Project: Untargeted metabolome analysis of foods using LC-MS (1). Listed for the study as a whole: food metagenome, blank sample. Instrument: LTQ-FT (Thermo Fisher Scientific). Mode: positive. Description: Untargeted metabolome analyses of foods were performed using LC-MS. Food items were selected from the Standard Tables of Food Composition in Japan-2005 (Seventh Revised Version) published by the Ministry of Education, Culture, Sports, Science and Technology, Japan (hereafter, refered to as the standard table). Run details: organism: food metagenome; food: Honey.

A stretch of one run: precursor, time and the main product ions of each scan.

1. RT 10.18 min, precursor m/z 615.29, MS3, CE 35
225.0383[3]
272.1866[3]
363.2726[4]
374.4355[4]
387.1619[4]
390.2374[6]
408.3173[13]
416.8926[3]
435.0276[8]
435.9385[3]
453.2806[13]
469.4866[4]
471.3762[8]
517.3394[3]
531.0761[7]
535.4437[6]
536.3952[3]
549.2880[8]
553.1620[14]
561.3458[7]
579.3375[29]
597.3694[100]

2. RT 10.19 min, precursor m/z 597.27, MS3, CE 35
291.2706[10]
303.0062[11]
333.3206[22]
351.3079[9]
363.1220[12]
369.4202[38]
374.2722[15]
387.2133[23]
399.4810[11]
408.2941[17]
417.1815[18]
435.2032[19]
452.5591[17]
453.4695[11]
501.3028[15]
513.5067[11]
531.3930[28]
535.3531[9]
543.3732[17]
553.2067[15]
561.4463[96]
579.3542[100]

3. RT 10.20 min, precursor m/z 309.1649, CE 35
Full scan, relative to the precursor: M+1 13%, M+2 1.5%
147.0700[2]
225.1293[12]
273.1521[28]
291.1729[100]

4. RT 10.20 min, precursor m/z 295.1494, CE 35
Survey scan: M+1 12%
133.0304[2]
162.0830[1]
193.1213[2]
211.0952[4]
223.1738[1]
241.1708[14]
242.1633[1]
259.1200[94]
260.1573[8]
277.1416[100]
278.1861[2]

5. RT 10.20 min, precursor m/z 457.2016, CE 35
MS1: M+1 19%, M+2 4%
211.1220[1]
232.2077[2]
241.0661[3]
242.1890[3]
259.1838[12]
260.1692[11]
276.2033[3]
277.1874[4]
278.2916[4]
295.2933[7]
337.1947[12]
355.2245[15]
367.2369[5]
373.3182[2]
377.3753[2]
385.2174[19]
403.1973[23]
404.2951[1]
421.2208[61]
422.3339[5]
439.2351[100]
440.3054[1]

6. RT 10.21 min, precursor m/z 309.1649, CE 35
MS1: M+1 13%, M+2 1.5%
147.0187[1]
147.9788[2]
225.2087[3]
226.2040[12]
256.1945[1]
273.3237[4]
274.1815[27]
275.2733[1]
291.1692[17]
292.1555[100]
301.0746[2]

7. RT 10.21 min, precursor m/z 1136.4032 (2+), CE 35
1404.7333[3]
1770.3580[8]
1847.5297[2]
1912.8596[5]
1926.3528[4]
1928.3370[8]
1941.6052[3]
1956.7740[36]
1958.9830[5]
1959.7091[3]
1962.1272[11]
1968.6189[5]
1970.2620[13]
1971.1697[7]
1972.8660[13]
1977.1998[2]
1980.2327[100]
1988.7084[4]
1990.1000[7]
1992.9369[10]
1998.7858[4]
1999.9608[3]

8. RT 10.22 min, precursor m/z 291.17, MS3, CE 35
127.9773[7]
130.0833[4]
147.0879[10]
210.0836[2]
213.2648[2]
225.1017[71]
238.0986[1]
255.1248[7]
256.1648[5]
273.0881[100]
274.2084[5]

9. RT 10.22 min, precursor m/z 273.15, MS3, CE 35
83.9411[3]
97.7968[1]
109.8944[2]
127.9863[26]
128.9326[5]
146.1302[1]
164.0535[1]
180.8787[2]
192.0310[3]
195.2187[3]
200.2192[1]
207.9765[6]
209.1490[3]
210.1966[1]
225.1447[100]
227.1953[4]
236.9805[1]
238.1046[2]
255.1759[10]
256.1470[14]

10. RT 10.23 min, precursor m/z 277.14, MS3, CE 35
115.8889[2]
133.0918[2]
145.9288[2]
164.0518[2]
193.1014[4]
197.8887[1]
211.1254[10]
241.1967[11]
242.2163[3]
259.0918[100]
260.2300[11]

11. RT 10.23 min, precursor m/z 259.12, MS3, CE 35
114.0449[2]
115.0285[21]
116.0648[2]
128.1193[4]
129.1391[2]
138.0932[2]
144.0112[2]
145.8897[8]
165.0472[2]
168.1502[7]
178.0733[7]
181.1549[2]
193.0443[5]
195.1525[7]
198.3076[5]
199.0202[2]
211.1273[100]
213.0564[67]
223.1413[81]
224.0181[2]
241.0793[51]
242.1800[19]

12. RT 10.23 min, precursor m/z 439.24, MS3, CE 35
193.2729[5]
198.0446[2]
211.0439[9]
223.0180[2]
232.1599[3]
241.1378[4]
242.0939[6]
259.1441[11]
260.1740[5]
276.1125[4]
277.2898[8]
324.1977[3]
326.1858[3]
337.2060[11]
341.3359[3]
355.2509[8]
377.3265[5]
385.2852[8]
403.2316[22]
404.3460[3]
421.2273[100]
422.3342[5]

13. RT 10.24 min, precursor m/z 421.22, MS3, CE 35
181.2678[6]
194.1404[5]
210.9950[14]
223.1446[33]
224.1071[6]
232.2127[9]
241.0626[30]
242.0265[6]
259.1620[54]
260.2812[11]
276.3509[12]
301.0911[9]
319.2815[11]
337.2165[71]
348.9809[11]
355.2033[10]
367.2065[42]
373.2636[19]
377.3421[13]
385.1687[80]
403.3625[100]
404.2061[13]

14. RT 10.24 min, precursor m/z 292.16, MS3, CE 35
127.9865[3]
129.0561[4]
129.9844[4]
131.0273[3]
146.4381[1]
147.1130[7]
148.0744[6]
165.0552[1]
182.1594[1]
209.1055[2]
210.9912[2]
213.4043[1]
214.2281[1]
225.1883[6]
226.1717[68]
239.2434[2]
256.1063[8]
257.1491[4]
274.1116[100]
275.1722[6]

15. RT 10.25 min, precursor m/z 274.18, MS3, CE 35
84.9704[1]
111.0177[2]
128.0114[15]
128.9249[16]
146.0077[2]
146.9265[1]
182.0632[2]
193.1113[5]
194.1069[3]
195.5948[3]
208.9873[11]
210.0448[3]
213.1256[3]
225.0494[10]
226.1804[100]
227.4980[1]
228.2263[3]
229.2879[1]
238.1606[6]
239.0944[3]
256.1138[17]
257.2417[30]

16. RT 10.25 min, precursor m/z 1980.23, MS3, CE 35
1795.9993[6]
1808.8418[4]
1885.4377[72]
1887.7339[54]
1894.3528[5]
1897.4932[12]
1902.7646[7]
1904.5703[4]
1919.2769[4]
1921.4148[28]
1922.7971[58]
1926.4780[7]
1932.6658[9]
1946.2473[4]
1951.3088[37]
1953.5569[100]
1958.8665[9]
1961.5320[9]
1964.4402[11]
1968.8298[5]
1973.8396[50]
1975.8655[45]

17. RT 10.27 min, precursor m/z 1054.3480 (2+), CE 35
955.4928[2]
1838.1410[2]
1897.7606[2]
1905.2913[1]
1926.7224[1]
1933.6200[22]
1938.5833[1]
1947.3596[2]
1948.8749[3]
1955.1466[17]
1960.5939[100]
1961.9369[2]
1974.6954[88]
1976.7706[14]
1978.2004[2]
1983.7581[1]
1984.9677[2]
1989.0804[6]
1993.5028[5]
1996.3986[3]
1998.8654[1]

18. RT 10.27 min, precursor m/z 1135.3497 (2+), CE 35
1829.1976[16]
1887.6017[11]
1906.6102[38]
1911.0219[73]
1917.3864[11]
1922.8444[25]
1927.4374[37]
1938.3029[8]
1939.2845[14]
1947.5287[12]
1948.5530[10]
1959.1185[100]
1981.8810[47]
1983.1521[12]
1986.7122[29]
1989.6707[30]
1993.0890[51]
1994.6776[10]
1995.9115[52]
1997.8571[57]
1998.9060[8]
1999.9938[18]

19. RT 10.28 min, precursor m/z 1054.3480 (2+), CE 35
974.2563[3]
1296.9304[6]
1621.1205[8]
1801.1624[3]
1864.1306[13]
1902.8702[24]
1914.7708[8]
1916.4103[6]
1925.3180[3]
1926.5945[7]
1938.2419[14]
1943.7112[5]
1953.6217[17]
1963.7994[6]
1971.0673[3]
1973.1326[31]
1984.8776[100]
1986.1788[8]
1987.9114[4]
1995.0892[6]
1995.6940[3]
1997.8441[5]

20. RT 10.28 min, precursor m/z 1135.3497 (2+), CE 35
1747.1361[2]
1774.4084[2]
1875.7097[5]
1877.4094[3]
1915.5623[3]
1917.8347[5]
1920.9740[2]
1960.8699[11]
1961.5602[5]
1962.6960[3]
1969.5302[100]
1976.4825[1]
1979.0284[2]
1980.3855[2]
1982.8326[2]
1983.5476[4]
1984.2844[5]
1988.5245[2]
1992.7244[2]
1997.5686[22]
1998.8538[3]
1999.9318[12]

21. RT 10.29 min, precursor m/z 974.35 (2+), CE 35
1303.1093[2]
1753.8494[10]
1783.2468[2]
1791.4447[2]
1806.9159[4]
1850.6903[2]
1875.5714[2]
1881.6990[3]
1895.2394[3]
1897.1447[2]
1898.7872[100]
1904.1989[9]
1915.9919[21]
1916.7875[2]
1918.6168[4]
1925.5144[3]
1934.3666[83]
1937.7762[7]
1939.4836[2]
1940.1268[2]
1942.4877[5]
1944.4021[3]

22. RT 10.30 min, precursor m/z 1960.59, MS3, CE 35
1684.7766[5]
1753.4219[6]
1780.9297[32]
1830.8748[12]
1834.2534[11]
1852.4609[9]
1858.1047[43]
1876.6848[20]
1884.8569[12]
1887.0435[37]
1895.3542[6]
1923.0767[13]
1924.7371[9]
1926.5049[34]
1932.3025[7]
1934.2507[100]
1935.4788[17]
1937.1492[8]
1946.1892[16]
1948.5706[12]
1954.7947[12]
1957.2058[27]

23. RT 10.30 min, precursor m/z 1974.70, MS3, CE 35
1821.0266[15]
1851.4648[5]
1886.0063[5]
1890.5828[6]
1903.6697[7]
1907.5959[100]
1912.6672[3]
1923.0684[4]
1935.2136[21]
1936.8489[27]
1939.9216[13]
1942.4475[9]
1943.2974[8]
1950.7942[14]
1951.6692[18]
1955.0779[41]
1957.5154[4]
1959.6523[18]
1961.5510[4]
1965.6667[4]
1968.1013[2]
1971.8848[3]

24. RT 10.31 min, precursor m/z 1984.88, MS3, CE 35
1782.2446[12]
1838.7197[14]
1856.6885[58]
1866.2283[25]
1897.7144[100]
1902.9558[74]
1913.5918[14]
1924.3337[62]
1931.4553[100]
1935.9524[27]
1938.5496[59]
1939.3774[12]
1946.7615[34]
1947.7004[19]
1948.6060[23]
1954.5811[10]
1957.5808[15]
1959.3577[11]
1964.8098[14]
1967.8887[37]
1980.3679[44]
1982.5090[10]

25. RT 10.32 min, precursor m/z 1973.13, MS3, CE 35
1759.9958[3]
1860.7722[3]
1866.5552[4]
1872.0586[8]
1880.9734[18]
1903.1741[18]
1905.3379[4]
1913.1218[4]
1913.8079[42]
1914.7727[9]
1916.5137[4]
1919.2639[27]
1920.5181[4]
1922.3718[3]
1927.0530[100]
1928.6311[6]
1929.2593[8]
1939.5786[2]
1950.0857[39]
1960.3359[3]
1963.6692[11]
1968.4624[7]

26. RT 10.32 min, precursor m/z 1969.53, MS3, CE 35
1817.0059[6]
1854.2554[5]
1877.4922[4]
1889.5134[100]
1890.2683[11]
1892.8611[13]
1904.8271[10]
1908.8625[8]
1921.4663[21]
1926.6213[11]
1940.5186[14]
1943.2842[4]
1947.1252[4]
1948.2070[7]
1950.4197[19]
1951.2600[29]
1953.2498[76]
1953.9968[10]
1959.6870[28]
1961.9006[20]
1964.7683[4]
1967.4175[5]

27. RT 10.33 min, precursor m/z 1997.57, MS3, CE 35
1615.8337[7]
1872.9768[11]
1895.9990[60]
1903.4727[20]
1909.2832[28]
1926.0652[9]
1929.8689[12]
1934.0344[23]
1939.5999[22]
1945.2625[10]
1948.3174[28]
1956.8816[35]
1958.6069[12]
1962.3220[16]
1965.6521[71]
1967.7625[100]
1970.0168[12]
1978.4971[15]
1983.2820[16]
1986.5393[96]
1990.2126[25]
1993.5469[8]

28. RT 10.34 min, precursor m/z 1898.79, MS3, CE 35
965.9542[6]
1650.5581[10]
1656.5858[27]
1772.9369[30]
1794.1542[100]
1804.8002[21]
1809.7625[11]
1816.6917[6]
1820.0515[7]
1827.8500[6]
1833.4218[27]
1843.8856[44]
1848.3524[8]
1853.1210[10]
1856.6833[9]
1859.7500[6]
1864.8805[13]
1870.7262[18]
1875.5941[6]
1877.5945[7]
1892.2189[16]
1897.1539[6]

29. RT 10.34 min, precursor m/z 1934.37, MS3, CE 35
1695.1006[6]
1801.3418[7]
1808.9426[10]
1815.5591[56]
1829.7319[19]
1843.0208[8]
1855.0771[6]
1855.8174[11]
1859.6804[23]
1874.9143[7]
1875.7234[13]
1879.1301[100]
1886.1975[71]
1897.0364[66]
1897.7595[6]
1906.6863[71]
1909.7629[85]
1916.4761[10]
1923.0100[10]
1926.6125[6]
1928.7861[8]
1930.0833[25]

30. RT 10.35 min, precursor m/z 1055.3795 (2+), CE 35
1812.8456[6]
1853.4851[47]
1889.8038[10]
1912.0802[7]
1918.5256[8]
1922.5978[7]
1926.4513[8]
1927.8528[7]
1938.0988[8]
1948.8353[100]
1950.4821[11]
1952.2327[6]
1956.3243[28]
1961.4730[42]
1980.1249[15]
1983.7555[6]
1986.6986[53]
1987.6840[43]
1996.2610[6]
1997.3302[20]
1998.4545[21]
1999.9291[15]

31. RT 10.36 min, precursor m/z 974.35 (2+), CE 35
486.8765[24]
662.8140[21]
802.9359[36]
810.8405[32]
811.5402[29]
947.3967[29]
955.5022[34]
1621.0377[53]
1787.5876[100]
1815.8307[24]
1817.7145[28]
1841.2083[42]
1861.9469[42]
1867.2180[24]
1874.5880[28]
1875.6350[55]
1886.6907[26]
1896.4330[19]
1908.6375[59]
1912.7196[28]
1936.5339[19]
1937.5521[30]

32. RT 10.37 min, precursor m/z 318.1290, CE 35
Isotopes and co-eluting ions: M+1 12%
156.0229[4]
190.1422[2]
238.1943[6]
272.1718[2]
282.0418[40]
300.0774[100]

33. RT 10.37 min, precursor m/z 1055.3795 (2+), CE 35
974.4760[3]
1134.6632[3]
1459.0305[5]
1782.9000[4]
1854.5345[3]
1870.5577[5]
1878.8282[6]
1895.6594[3]
1912.0533[3]
1912.8944[35]
1927.4493[3]
1936.8788[3]
1963.8512[23]
1965.3490[6]
1966.2369[3]
1973.8635[5]
1976.2286[5]
1977.1820[3]
1980.7052[100]
1986.2653[6]
1989.6595[6]
1994.9055[7]

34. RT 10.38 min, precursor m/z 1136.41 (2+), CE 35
1846.0690[3]
1847.1888[14]
1879.6400[3]
1899.5959[3]
1918.5851[4]
1923.6183[10]
1926.6603[4]
1928.2604[21]
1931.0580[3]
1934.3420[14]
1936.0682[3]
1939.1071[12]
1940.5602[11]
1948.0300[4]
1962.6056[7]
1964.3699[3]
1977.6829[4]
1980.3468[36]
1986.6871[100]
1995.2589[3]
1998.4235[63]
1999.7303[21]

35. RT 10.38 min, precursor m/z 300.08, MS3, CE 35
156.0107[10]
190.0604[11]
202.0441[1]
209.1173[1]
220.0526[4]
234.0971[1]
238.1890[21]
254.0482[1]
256.2163[3]
282.0788[100]

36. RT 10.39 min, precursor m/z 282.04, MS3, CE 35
190.1203[71]
202.1427[5]
220.1340[14]
234.0742[6]
236.2382[1]
238.1522[100]
264.1610[2]

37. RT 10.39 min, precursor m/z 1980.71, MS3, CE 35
1833.9329[4]
1838.2195[5]
1871.6655[10]
1873.5586[5]
1877.4155[7]
1884.3958[19]
1885.3198[6]
1914.8684[4]
1919.0981[8]
1920.9846[15]
1927.0789[100]
1946.1838[6]
1948.8706[18]
1952.0715[5]
1955.0522[37]
1959.4353[16]
1962.7979[8]
1966.0825[9]
1967.1606[19]
1970.2632[5]
1974.3357[10]
1977.9119[4]

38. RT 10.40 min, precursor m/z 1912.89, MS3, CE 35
1522.7695[7]
1684.4666[5]
1749.0618[7]
1789.0952[17]
1814.3171[7]
1821.4788[9]
1851.2727[10]
1860.8577[26]
1864.4341[9]
1867.1680[30]
1878.8022[9]
1880.1848[8]
1881.7744[10]
1882.5593[18]
1887.6226[7]
1890.9082[12]
1901.1316[7]
1902.0566[6]
1904.5857[100]
1905.9097[8]
1907.4092[5]
1908.4058[4]

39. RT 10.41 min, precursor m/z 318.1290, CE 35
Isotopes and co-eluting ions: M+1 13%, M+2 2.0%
156.1057[2]
190.0718[2]
238.1872[6]
272.1393[2]
282.0642[42]
300.1333[100]

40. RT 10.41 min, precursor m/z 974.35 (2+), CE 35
425.2466[7]
902.0987[10]
942.1445[7]
1718.8033[7]
1734.2648[15]
1763.8016[11]
1803.2455[32]
1807.9602[17]
1844.3014[17]
1845.2000[36]
1878.7098[21]
1895.0730[100]
1898.1774[10]
1911.5956[9]
1918.1746[7]
1919.4567[13]
1924.4430[25]
1928.5465[8]
1929.8678[61]
1943.2546[15]
1947.9933[7]
1949.0336[8]

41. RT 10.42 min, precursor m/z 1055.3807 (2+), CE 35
1861.4821[8]
1879.8729[43]
1903.4700[22]
1914.6364[7]
1921.1967[5]
1932.6917[6]
1938.5966[9]
1944.8148[17]
1946.5311[7]
1947.5490[9]
1962.4963[4]
1968.9496[24]
1972.5095[9]
1977.6154[5]
1981.5935[8]
1982.9601[13]
1985.8832[60]
1988.7411[23]
1990.0304[100]
1993.3419[17]
1998.7343[21]
1999.3549[85]

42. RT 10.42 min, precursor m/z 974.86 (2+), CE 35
486.7941[10]
893.1434[59]
1134.9175[40]
1296.8651[82]
1458.9255[95]
1620.1639[21]
1621.0358[66]
1638.8478[56]
1783.0328[52]
1800.3497[17]
1801.2159[46]
1811.2776[100]
1867.3284[11]
1873.6989[60]
1900.5050[9]
1905.9496[9]
1912.1945[18]
1914.8363[82]
1917.8981[10]
1926.5573[36]
1934.9269[18]
1939.1028[41]

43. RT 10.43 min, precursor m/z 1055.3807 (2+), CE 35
974.2426[16]
1855.2013[13]
1886.2317[10]
1901.1049[13]
1920.5892[16]
1923.1632[100]
1924.3962[18]
1928.6213[38]
1953.2551[15]
1955.3705[44]
1966.2194[18]
1967.4923[79]
1970.3746[15]
1972.3719[25]
1974.9387[13]
1976.1013[17]
1983.2000[38]
1984.3202[67]
1985.8347[12]
1987.3689[11]
1995.8446[11]
1998.4558[89]

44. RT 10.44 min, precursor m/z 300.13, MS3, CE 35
156.0931[11]
190.0179[12]
220.1405[3]
236.1346[1]
238.1797[24]
254.2505[2]
256.2415[2]
264.1521[1]
282.0509[100]

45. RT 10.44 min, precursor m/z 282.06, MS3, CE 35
110.0252[2]
156.1006[1]
190.0273[59]
202.1201[3]
220.1333[13]
234.1114[8]
236.1905[1]
238.1096[100]
263.9547[4]

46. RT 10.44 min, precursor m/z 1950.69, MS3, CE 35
1721.2549[9]
1809.6167[7]
1811.7849[6]
1816.9478[9]
1835.8430[30]
1851.5410[25]
1876.9565[12]
1879.5510[24]
1894.2004[12]
1897.2966[7]
1902.6760[13]
1905.9041[16]
1915.9692[46]
1924.9951[21]
1934.5051[100]
1935.5161[14]
1939.4797[10]
1940.6428[11]
1942.9978[93]
1943.9480[20]
1944.6785[10]
1947.7190[16]

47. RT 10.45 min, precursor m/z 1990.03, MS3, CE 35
1892.7122[4]
1893.6233[7]
1894.4954[30]
1905.8733[4]
1912.2529[14]
1918.6042[4]
1933.3594[4]
1946.0134[4]
1952.1807[27]
1953.8896[8]
1955.9182[30]
1960.8857[100]
1963.6594[6]
1966.0706[5]
1969.9912[18]
1973.6963[8]
1980.2307[12]
1981.3232[9]
1982.5896[19]
1984.0198[4]
1985.6384[5]
1986.9153[5]

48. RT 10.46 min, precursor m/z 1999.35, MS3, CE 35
1838.2222[8]
1889.0891[9]
1925.0520[48]
1926.3911[72]
1945.1492[7]
1950.0852[16]
1955.2949[12]
1956.0112[9]
1960.7429[26]
1961.9211[46]
1964.2793[18]
1972.1028[27]
1978.6003[100]
1979.2148[5]
1984.9412[12]
1985.6826[8]
1986.4099[11]
1990.3508[9]
1992.3083[22]
1993.0120[7]
1994.6604[8]
1995.3303[6]

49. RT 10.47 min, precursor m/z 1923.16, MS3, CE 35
1724.0730[18]
1751.9253[17]
1769.0583[38]
1817.0098[11]
1827.2327[49]
1829.3093[18]
1837.8413[23]
1847.2231[9]
1851.4319[54]
1869.1716[10]
1884.6108[15]
1892.0234[11]
1892.7478[56]
1896.3162[13]
1900.3059[14]
1902.0200[69]
1904.0872[35]
1910.9397[12]
1912.5723[11]
1917.0322[100]
1918.7561[30]
1920.6199[31]

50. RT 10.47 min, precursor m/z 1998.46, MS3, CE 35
1825.8850[11]
1883.4011[4]
1890.5525[6]
1894.0090[22]
1909.0261[4]
1920.3242[7]
1925.2200[7]
1931.8083[23]
1938.6470[8]
1947.2708[7]
1955.4275[3]
1956.1824[100]
1968.7605[21]
1969.5466[7]
1972.2256[12]
1974.1287[45]
1983.7324[8]
1984.4814[8]
1988.4312[9]
1991.2590[7]
1993.6863[29]
1996.4382[4]

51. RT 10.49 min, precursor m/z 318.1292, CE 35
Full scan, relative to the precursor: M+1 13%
156.0480[3]
190.1068[3]
238.1146[6]
272.2188[2]
282.0388[42]
300.0932[100]

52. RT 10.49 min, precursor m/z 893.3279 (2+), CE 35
509.2749[39]
565.9191[33]
585.1274[30]
712.6660[45]
732.3246[37]
771.0609[47]
800.3950[34]
811.6461[32]
826.4041[36]
839.3970[77]
842.5014[66]
856.5354[86]
874.5971[100]
883.6336[37]
1114.7094[39]
1421.6992[35]
1459.1532[49]
1476.8778[41]
1621.0725[96]
1745.8427[89]
1746.7219[53]
1747.8464[53]

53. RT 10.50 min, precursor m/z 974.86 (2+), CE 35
893.2438[34]
901.7232[38]
1134.7778[57]
1296.8953[42]
1458.0968[24]
1458.9459[86]
1477.0790[30]
1620.6969[41]
1621.3844[29]
1638.9744[100]
1783.2450[33]
1800.8846[25]
1874.2361[39]
1901.7374[28]
1909.8905[18]
1915.2140[20]
1929.9825[86]
1933.5543[30]
1939.5334[42]
1942.4230[53]
1944.8030[19]
1948.4454[23]

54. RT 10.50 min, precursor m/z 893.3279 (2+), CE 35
732.4359[12]
812.2651[8]
825.0429[7]
839.5342[8]
847.5243[11]
862.9631[13]
876.3886[13]
972.9245[44]
1098.8041[11]
1134.8617[75]
1261.0555[18]
1296.4763[35]
1297.2372[34]
1458.8428[75]
1476.9794[54]
1617.9540[7]
1620.4672[46]
1621.2074[83]
1638.8582[100]
1662.5367[19]
1747.7493[10]
1764.5804[9]

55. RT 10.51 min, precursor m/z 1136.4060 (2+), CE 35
1940.3977[2]
1954.9939[2]
1997.0100[100]

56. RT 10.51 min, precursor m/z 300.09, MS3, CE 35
156.0435[11]
190.0593[10]
202.0381[1]
220.1155[4]
222.1836[1]
234.0534[2]
236.1895[2]
238.1691[19]
256.2552[2]
282.0298[100]

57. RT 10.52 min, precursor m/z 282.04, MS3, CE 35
143.7312[3]
190.0845[81]
201.9544[9]
209.2016[2]
220.2851[16]
233.6913[6]
234.3703[1]
236.1082[3]
238.0721[100]
252.0403[3]
264.2231[2]

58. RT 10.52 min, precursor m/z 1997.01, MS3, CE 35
1840.5715[5]
1909.1409[11]
1912.3442[15]
1923.4150[20]
1933.6589[45]
1938.4026[7]
1940.5251[42]
1941.7854[9]
1942.8464[15]
1952.1238[7]
1953.6426[24]
1956.1306[10]
1958.9578[9]
1962.9216[12]
1970.6357[8]
1971.6538[6]
1973.8621[13]
1975.8213[7]
1979.8152[5]
1983.7898[7]
1992.0090[12]
1993.8618[100]

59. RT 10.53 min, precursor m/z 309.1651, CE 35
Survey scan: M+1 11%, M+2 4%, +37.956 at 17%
147.0090[3]
225.1875[8]
255.1178[1]
273.0710[26]
274.1035[1]
291.1558[100]

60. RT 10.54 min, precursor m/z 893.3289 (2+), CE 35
521.5278[98]
539.2211[67]
629.8819[33]
713.4798[14]
808.3225[57]
811.2886[100]
833.4548[35]
927.1670[27]
1537.2488[30]
1575.9587[29]
1701.9441[49]
1715.5071[17]
1728.4191[26]
1746.0531[40]
1759.1307[20]
1760.6019[24]
1784.3430[17]

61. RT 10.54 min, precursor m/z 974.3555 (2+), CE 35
829.3275[9]
892.5316[14]
893.2697[28]
901.5743[36]
1134.9758[9]
1296.8547[16]
1458.8776[27]
1621.0455[32]
1638.9828[42]
1775.0071[78]
1832.0914[41]
1852.3601[16]
1868.4410[13]
1902.8127[9]
1906.6090[100]
1911.0535[69]
1913.4279[41]
1920.3749[38]
1933.4562[12]
1939.0652[10]
1943.8470[10]
1947.6165[13]

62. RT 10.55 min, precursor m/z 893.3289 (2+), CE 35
405.2400[7]
641.4374[6]
648.7400[19]
657.3870[10]
731.0406[14]
761.3594[6]
812.0231[24]
833.4166[19]
885.0878[9]
972.6264[19]
1134.9814[20]
1296.8473[53]
1314.8676[35]
1458.7527[65]
1476.6591[57]
1477.4891[13]
1620.9437[100]
1636.9729[6]
1638.5919[31]
1639.2834[27]
1748.0032[14]
1749.9757[6]

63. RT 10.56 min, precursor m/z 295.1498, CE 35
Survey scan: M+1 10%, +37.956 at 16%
132.9872[2]
193.0664[3]
210.8630[2]
223.0217[1]
241.0577[17]
259.1006[53]
260.1676[9]
277.1149[100]
278.2452[1]
286.6911[1]
